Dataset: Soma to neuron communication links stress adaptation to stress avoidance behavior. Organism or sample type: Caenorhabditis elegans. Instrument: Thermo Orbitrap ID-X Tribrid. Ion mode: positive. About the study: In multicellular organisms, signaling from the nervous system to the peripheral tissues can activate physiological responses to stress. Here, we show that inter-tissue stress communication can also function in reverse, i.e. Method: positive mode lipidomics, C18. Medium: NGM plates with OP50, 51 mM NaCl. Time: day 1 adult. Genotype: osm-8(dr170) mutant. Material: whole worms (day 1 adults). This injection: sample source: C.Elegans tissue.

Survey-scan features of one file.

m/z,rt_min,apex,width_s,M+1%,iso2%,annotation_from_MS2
846.7538,20.08,1.6e6,8,57,-,
970.7851,20.08,1.4e6,6,75,25,
781.6310,20.08,1.2e6,6,54,-,
828.7071,20.10,2.6e6,12,58,-,TG 49:5; C52H90O6 [M+NH4]+
916.7381,20.10,2.2e6,6,70,-,
904.7380,20.13,4.1e6,8,66,-,TG 55:9; C58H94O6 [M+NH4]+
678.6754,20.13,3.3e6,5,52,11,C44H88NO3+
892.7381,20.13,2.5e6,14,67,-,TG 54:8; C57H94O6 [M+NH4]+
748.7535,20.13,2.3e6,6,52,15,
706.7066,20.13,1.8e6,6,51,-,
762.7691,20.13,1.1e6,6,61,-,
752.6757,20.15,1.4e6,8,52,18,C46H90NO6+
854.7225,20.18,4.1e6,9,61,-,C54H96NO6+
790.6912,20.20,3.6e7,8,53,16,TG 46:3; C49H88O6 [M+NH4]+
818.7231,20.20,8.0e6,8,59,19,
860.7697,20.20,2.9e6,8,60,-,C54H102NO6+
795.6469,20.20,1.5e6,8,65,-,
704.6912,20.20,1.5e6,6,46,-,
918.7537,20.23,3.4e6,11,63,-,
816.7071,20.25,6.0e6,9,58,-,TG 48:4; C51H90O6 [M+NH4]+
930.7536,20.25,3.6e6,11,67,-,TG 57:10; C60H96O6 [M+NH4]+
944.7698,20.25,2.9e6,11,67,-,
778.6914,20.30,1.1e7,8,57,15,TG 45:2; C48H88O6 [M+NH4]+
842.7224,20.30,5.2e6,12,60,-,TG 50:5; C53H92O6 [M+NH4]+
680.6547,20.30,3.5e6,8,52,13,
750.7329,20.30,1.9e6,6,61,13,
708.6864,20.30,1.8e6,8,59,13,
663.6284,20.30,1.6e6,6,47,-,
880.7383,20.33,7.6e6,11,70,-,TG 53:7; C56H94O6 [M+NH4]+
830.7227,20.36,9.6e6,11,62,-,TG 49:4; C52H92O6 [M+NH4]+
956.7697,20.36,5.4e6,6,67,22,
906.7536,20.38,1.1e7,8,67,-,C58H100NO6+
764.7484,20.38,5.8e6,5,57,17,
722.7018,20.38,4.6e6,6,62,15,
778.7642,20.38,2.7e6,6,54,-,
934.7824,20.38,2.6e6,9,-,-,
694.6702,20.41,1.1e7,6,50,13,C44H88NO4+
766.6912,20.41,2.8e6,8,57,16,C47H92NO6+
677.6436,20.41,2.8e6,6,50,-,C44H85O4+
735.6967,20.41,1.5e6,6,50,-,
868.7379,20.43,1.7e7,6,61,-,
792.7069,20.43,1.6e7,8,52,16,
720.6861,20.43,3.0e6,6,54,-,C46H90NO4+
996.8345,20.43,2.7e6,6,63,-,
692.6909,20.43,2.3e6,6,55,-,C45H90NO3+
762.7691,20.43,2.1e6,6,53,15,
804.7067,20.46,3.9e7,6,56,-,
920.7691,20.46,1.1e7,6,62,-,
856.7380,20.46,8.3e6,14,67,-,C54H98NO6+
932.7692,20.46,4.1e6,11,69,-,TG 57:9; C60H98O6 [M+NH4]+
874.7853,20.46,4.1e6,6,61,-,
882.7536,20.51,2.2e7,8,64,-,TG 53:6; C56H96O6 [M+NH4]+
780.7071,20.51,6.1e6,6,54,15,C48H94NO6+
706.7068,20.51,3.9e6,5,47,11,C46H92NO3+
776.7850,20.51,3.4e6,6,58,17,
946.7851,20.51,3.0e6,6,70,-,
958.7853,20.51,2.3e6,9,64,-,
998.8497,20.51,2.3e6,8,64,23,
790.8007,20.51,1.9e6,5,66,-,
734.7382,20.51,1.6e6,5,-,-,
952.8325,20.51,1.4e6,9,66,-,
818.7224,20.56,5.5e7,6,58,-,
894.7536,20.56,1.5e7,8,68,-,
888.8007,20.56,5.3e6,11,65,-,
823.6783,20.56,1.2e6,8,46,15,
844.7380,20.58,1.9e7,9,58,-,C53H98NO6+
914.8143,20.58,1.4e6,18,68,-,
768.7069,20.61,1.4e6,6,58,-,TG 44:0; C47H90O6 [M+NH4]+
806.7225,20.64,3.2e7,6,58,17,TG 47:2; C50H92O6 [M+NH4]+
908.7691,20.64,3.0e7,8,68,-,TG 55:7; C58H98O6 [M+NH4]+
876.8008,20.64,3.9e6,8,60,-,
978.8478,20.64,1.5e6,9,66,-,
992.8632,20.64,1.1e6,11,76,-,
858.7537,20.66,2.8e7,9,62,-,TG 51:4; C54H96O6 [M+NH4]+
870.7537,20.66,1.6e7,11,62,-,
934.7847,20.66,8.7e6,6,69,-,TG 57:8; C60H100O6 [M+NH4]+
708.6860,20.66,6.3e6,6,48,12,
778.7642,20.66,4.2e6,6,53,16,
928.8318,20.66,2.5e6,12,59,-,
691.6595,20.66,2.3e6,6,49,-,
736.7178,20.66,2.1e6,6,46,17,
940.8323,20.66,1.2e6,17,74,-,
922.7848,20.69,2.0e7,8,70,-,
782.7223,20.69,3.2e6,6,56,17,TG 45:0; C48H92O6 [M+NH4]+
954.8479,20.69,2.3e6,11,58,-,
820.7383,20.71,3.8e7,12,57,-,TG 48:2; C51H94O6 [M+NH4]+
896.7692,20.71,2.5e7,8,62,-,
884.7693,20.71,2.2e7,9,62,-,
794.7228,20.71,1.3e7,6,53,-,
722.7017,20.71,5.8e6,5,49,13,C46H92NO4+
890.8159,20.71,4.9e6,18,65,-,
792.7800,20.71,3.9e6,9,62,15,
806.7956,20.71,2.3e6,5,55,-,
750.7334,20.71,1.8e6,6,57,-,
948.8009,20.71,1.7e6,9,74,-,
960.8010,20.71,1.7e6,8,71,-,C62H106NO6+
966.8476,20.71,1.4e6,11,91,-,
705.6753,20.71,1.3e6,6,-,-,
865.8047,20.71,1.2e6,8,-,-,
832.7381,20.74,4.7e7,12,58,-,TG 49:3; C52H94O6 [M+NH4]+
902.8164,20.74,5.8e6,18,59,-,C57H108NO6+
720.7223,20.74,1.4e6,5,50,-,C47H94NO3+
910.7848,20.76,1.6e7,9,69,-,TG 55:6; C58H100O6 [M+NH4]+
968.8634,20.76,1.7e6,17,72,-,
980.8631,20.76,1.5e6,11,76,-,
790.8006,20.76,1.3e6,6,68,-,
808.7384,20.79,3.3e7,6,57,17,
878.8164,20.79,5.5e6,6,63,23,
994.8788,20.79,1.2e6,15,62,-,
846.7534,20.81,8.7e7,8,61,-,TG 50:3; C53H96O6 [M+NH4]+
916.8319,20.81,1.0e7,11,67,-,
892.8320,20.81,4.1e6,17,58,-,
851.7090,20.81,1.2e6,8,44,-,
872.7691,20.84,4.9e7,8,62,-,
942.8478,20.84,4.9e6,9,65,-,
936.8003,20.87,1.5e7,6,69,-,TG 57:7; C60H102O6 [M+NH4]+
898.7843,20.87,1.3e7,14,70,-,TG 54:5; C57H100O6 [M+NH4]+
796.7384,20.87,3.5e6,6,48,15,TG 46:0; C49H94O6 [M+NH4]+
964.8319,20.87,1.8e6,6,53,-,
962.8160,20.87,1.1e6,8,89,-,
1006.8787,20.87,1.1e6,8,62,-,
834.7538,20.89,1.1e8,6,58,-,TG 49:2; C52H96O6 [M+NH4]+
886.7847,20.89,6.2e7,8,61,-,TG 53:4; C56H100O6 [M+NH4]+
904.8319,20.89,1.7e7,6,65,-,
956.8635,20.89,6.3e6,9,76,-,
839.7094,20.89,1.0e6,6,57,-,
918.8474,20.92,1.6e7,9,66,-,C58H112NO6+
970.8789,20.92,5.3e6,9,60,-,
982.8792,20.92,1.8e6,11,65,-,
806.7958,20.92,1.1e6,6,73,-,
848.7692,20.94,9.2e7,8,60,-,
912.8004,20.94,1.6e7,8,65,-,C58H106NO6+
924.7996,20.94,9.5e6,17,69,-,
810.7537,20.94,3.4e6,11,59,19,
736.7174,20.94,1.5e6,6,53,-,
996.8938,20.94,1.1e6,11,97,-,
894.8424,20.94,1.1e6,29,-,-,
829.7976,20.97,8.6e7,6,54,16,
822.7538,20.97,1.9e7,12,55,18,TG 48:1; C51H96O6 [M+NH4]+
899.8756,20.97,1.6e7,6,-,-,
857.8290,20.97,1.3e7,6,59,-,
913.8912,20.97,1.2e7,6,62,-,
855.8133,20.97,6.6e6,6,77,-,
938.8144,20.97,3.7e6,25,71,-,C60H104O6 [M+NH4]+
901.8819,20.97,3.1e6,6,-,-,
708.6860,20.97,1.8e6,5,41,-,
860.7692,20.99,1.4e8,8,59,-,
930.8476,20.99,1.6e7,8,70,-,
874.7849,21.02,1.5e8,8,61,-,
836.7695,21.02,4.0e7,8,58,18,TG 49:1; C52H98O6 [M+NH4]+
944.8635,21.02,2.4e7,8,66,-,
906.8472,21.02,7.6e6,11,77,22,C57H112NO6+
900.8004,21.05,3.9e7,11,65,-,
958.8791,21.05,1.8e7,8,74,-,
920.8629,21.05,6.2e6,15,72,25,
950.8160,21.05,3.1e6,6,71,-,C61H104O6 [M+NH4]+
926.8154,21.07,6.8e6,14,65,-,C59H108NO6+
862.7850,21.10,1.3e8,8,60,-,
914.8162,21.10,3.1e7,9,67,-,TG 55:4; C58H104O6 [M+NH4]+
932.8632,21.10,2.2e7,9,61,-,
984.8947,21.10,3.9e6,8,82,-,
824.7700,21.10,3.5e6,8,50,18,
940.8322,21.12,6.0e6,6,62,-,TG 57:5; C60H106O6 [M+NH4]+
998.9103,21.12,2.4e6,8,76,-,
876.8007,21.15,1.2e8,6,59,-,TG 52:2; C55H102O6 [M+NH4]+
946.8791,21.15,2.5e7,8,66,23,
839.7884,21.15,1.8e6,12,27,-,
952.8301,21.15,1.5e6,18,86,-,C61H110NO6+
888.8005,21.17,1.2e8,12,60,-,TG 53:3; C56H102O6 [M+NH4]+
850.7854,21.17,2.8e7,9,59,17,
972.8949,21.20,1.9e7,12,70,-,
934.8764,21.20,5.5e6,15,70,27,
902.8163,21.22,1.3e8,6,63,-,TG 54:3; C57H104O6 [M+NH4]+
864.8010,21.22,2.7e7,9,62,22,TG 51:1; C54H102O6 [M+NH4]+
928.8319,21.25,1.9e7,8,65,-,TG 56:4; C59H106O6 [M+NH4]+
986.9104,21.25,1.8e7,8,74,-,
949.8980,21.25,3.5e6,14,30,10,
1012.9261,21.25,1.4e6,8,83,-,
916.8318,21.28,7.7e7,11,64,-,TG 55:3; C58H106O6 [M+NH4]+
960.8943,21.28,1.5e7,15,71,28,
942.8479,21.28,8.3e6,11,75,-,TG 57:4; C60H108O6 [M+NH4]+
954.8477,21.28,2.0e6,8,83,-,TG 58:5; C61H108O6 [M+NH4]+
890.8165,21.30,1.1e8,6,64,20,
974.9101,21.30,1.5e7,8,68,27,
853.8047,21.30,1.4e6,8,37,12,
904.8318,21.33,6.0e7,9,64,22,
878.8167,21.35,2.6e7,6,61,19,
988.9232,21.35,6.1e6,18,74,25,
1000.9260,21.38,1.3e7,6,73,-,
492.4046,21.38,3.0e6,107,30,7,C30H54NO4+
963.9126,21.38,2.7e6,11,36,9,
930.8475,21.40,8.1e7,6,64,23,
958.8792,21.40,1.1e7,6,67,-,
893.8356,21.40,9.2e6,8,34,7,
956.8636,21.40,8.0e6,8,70,-,TG 58:4; C61H110O6 [M+NH4]+
1014.9416,21.40,7.6e6,6,68,26,
971.8781,21.40,1.9e6,8,-,-,
977.9267,21.40,1.3e6,18,35,11,
848.8062,21.40,1.3e6,6,57,-,
369.3514,21.45,2.8e7,5,29,-,C27H45+
